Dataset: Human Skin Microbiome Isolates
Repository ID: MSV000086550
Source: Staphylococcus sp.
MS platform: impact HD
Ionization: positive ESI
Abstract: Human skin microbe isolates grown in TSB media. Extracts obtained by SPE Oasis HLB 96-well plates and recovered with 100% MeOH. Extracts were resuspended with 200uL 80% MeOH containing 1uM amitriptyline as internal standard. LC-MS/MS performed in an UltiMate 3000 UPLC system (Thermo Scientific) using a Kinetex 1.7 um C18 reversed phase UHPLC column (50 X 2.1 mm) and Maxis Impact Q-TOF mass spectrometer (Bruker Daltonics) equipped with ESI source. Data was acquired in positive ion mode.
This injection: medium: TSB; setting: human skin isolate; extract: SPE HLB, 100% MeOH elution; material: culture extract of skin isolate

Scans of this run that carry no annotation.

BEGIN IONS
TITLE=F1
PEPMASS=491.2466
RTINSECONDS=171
116.0424 100
136.0499 99
263.1244 80
70.0302 72
245.1130 68
233.1120 65
183.1283 60
211.1258 49
169.1111 49
129.0760 46
120.0530 38
84.0481 38
229.1377 37
226.1383 37
261.1087 36
217.1159 35
227.0856 28
341.1711 27
181.0772 26
197.1085 22
86.0642 22
279.1213 21
201.1048 20
264.1259 17
115.0592 15
102.0246 14
244.1131 14
246.1161 13
END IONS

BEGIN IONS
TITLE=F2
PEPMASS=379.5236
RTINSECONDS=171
120.0531 100
129.0758 67
226.1375 37
84.0479 26
136.0499 24
70.0298 21
181.1125 20
279.1205 20
240.1182 20
301.1754 17
116.0423 15
371.1662 15
320.1480 12
244.1503 11
258.1293 11
155.0574 9
355.1885 9
183.1289 8
121.0568 7
217.1167 6
103.0245 6
292.1518 6
130.0781 6
227.1409 5
274.1418 5
215.1040 5
337.2131 5
241.1035 4
END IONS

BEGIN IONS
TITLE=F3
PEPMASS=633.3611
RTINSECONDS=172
211.1259 100
183.1284 88
633.3602 87
292.1164 73
293.1013 61
310.1281 53
339.1927 51
520.2735 49
242.1344 24
452.2813 24
86.0638 19
247.0925 17
521.2767 16
324.2177 16
70.0300 15
212.1282 14
340.1951 13
294.1049 12
182.0598 11
184.1317 11
101.0406 10
311.1311 9
423.2167 8
503.2459 8
306.2055 8
453.2831 7
341.2448 6
171.0544 6
END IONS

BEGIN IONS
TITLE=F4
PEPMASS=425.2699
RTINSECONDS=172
169.1111 100
183.1282 95
211.1255 95
197.1086 53
70.0299 35
116.0424 31
120.0528 21
215.1211 20
86.0642 20
155.0580 18
129.0753 17
212.1290 15
310.2021 15
217.1168 15
244.1504 13
184.1310 13
337.2138 12
170.1134 11
110.0422 10
84.0483 8
365.2104 7
198.1125 7
127.0598 7
143.0929 7
312.1802 7
126.0270 6
245.1106 6
252.1207 6
END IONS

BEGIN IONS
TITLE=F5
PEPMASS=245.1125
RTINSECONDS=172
154.0504 100
120.0529 59
70.0304 17
172.0904 16
103.0242 14
155.0527 12
153.0435 11
217.1147 10
245.1143 6
105.0394 6
173.0930 5
129.0761 4
130.0398 4
98.0282 4
148.0554 4
131.0220 3
84.0504 3
170.0696 3
189.1167 3
200.0885 3
END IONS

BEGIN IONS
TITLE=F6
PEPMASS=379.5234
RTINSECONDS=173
120.0529 100
129.0757 67
226.1371 32
84.0479 26
116.0425 23
136.0499 22
301.1740 20
181.1128 18
240.1187 18
70.0300 18
279.1208 17
320.1513 15
258.1304 11
371.1655 11
217.1160 9
355.1864 8
110.0424 7
121.0564 7
86.0643 6
244.1502 6
263.1236 5
130.0797 5
292.1530 5
274.1428 5
372.1707 5
247.1288 5
101.0778 5
241.1049 5
END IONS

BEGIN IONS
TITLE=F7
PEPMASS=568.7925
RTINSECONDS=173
226.1376 100
129.0756 86
136.0504 73
116.0425 53
171.0549 51
86.0639 50
155.0574 48
279.1218 46
244.1143 45
189.0675 44
70.0304 43
84.0475 40
120.0524 39
211.1264 30
143.0571 29
389.2106 29
143.0928 27
357.2032 26
183.1286 25
226.1029 24
127.0610 24
229.1393 24
245.1058 23
215.1053 21
156.1158 19
568.7941 19
212.1239 18
110.0431 18
END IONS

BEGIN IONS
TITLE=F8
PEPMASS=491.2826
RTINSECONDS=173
229.1377 100
136.0500 45
70.0300 16
230.1408 16
235.1273 16
116.0425 7
244.1134 5
129.0756 5
120.0533 5
137.0532 5
227.0857 4
183.1283 4
226.1377 4
147.0518 3
236.1307 3
169.1115 3
263.1251 2
245.1134 2
190.1024 2
426.2289 2
72.0461 2
130.0236 1
217.1155 1
389.2113 1
84.0483 1
231.1427 1
408.2173 1
197.1090 1
END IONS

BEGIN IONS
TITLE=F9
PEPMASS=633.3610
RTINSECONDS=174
211.1259 100
183.1287 91
292.1163 67
633.3594 63
293.1013 61
339.1924 56
310.1288 53
520.2736 42
242.1345 25
86.0641 21
452.2809 20
324.2175 15
247.0918 15
521.2772 13
189.0677 13
340.1953 13
212.1296 13
184.1315 12
182.0598 12
70.0300 11
101.0408 11
294.1049 11
171.0551 11
129.0755 10
311.1310 9
423.2178 8
453.2834 8
120.0527 8
END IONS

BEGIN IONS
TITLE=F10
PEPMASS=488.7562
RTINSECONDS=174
229.1378 100
136.0500 18
235.1280 14
230.1408 7
70.0300 6
244.1135 5
116.0423 3
263.1236 2
227.0859 2
183.1281 2
245.1135 2
147.0522 2
120.0532 2
129.0759 2
236.1310 1
226.1379 1
END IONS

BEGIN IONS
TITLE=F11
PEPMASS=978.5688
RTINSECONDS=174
978.5673 100
244.1136 37
735.4420 30
440.2446 22
539.3173 15
736.4438 10
426.2284 8
511.3207 5
707.4464 5
245.1166 5
976.5233 4
622.3549 4
523.2854 4
408.2172 4
129.0762 4
441.2483 4
553.3328 4
189.0676 4
540.3184 4
229.1382 3
636.3732 3
171.0552 3
737.4476 3
327.1573 2
285.1432 2
155.0583 2
226.1011 2
637.3724 2
END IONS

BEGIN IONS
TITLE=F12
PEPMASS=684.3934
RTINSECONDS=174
243.1183 100
230.0975 62
171.0550 54
189.0665 36
155.0580 31
86.0637 30
129.0755 28
244.1141 26
86.0277 25
356.2076 24
127.0601 23
120.0526 23
215.1199 22
143.0553 20
143.0938 17
115.0581 17
136.0507 16
70.0302 13
226.1013 13
226.1378 13
186.1039 13
227.0858 13
185.0702 12
110.0417 12
84.0476 12
199.0883 11
172.0857 11
357.2073 11
END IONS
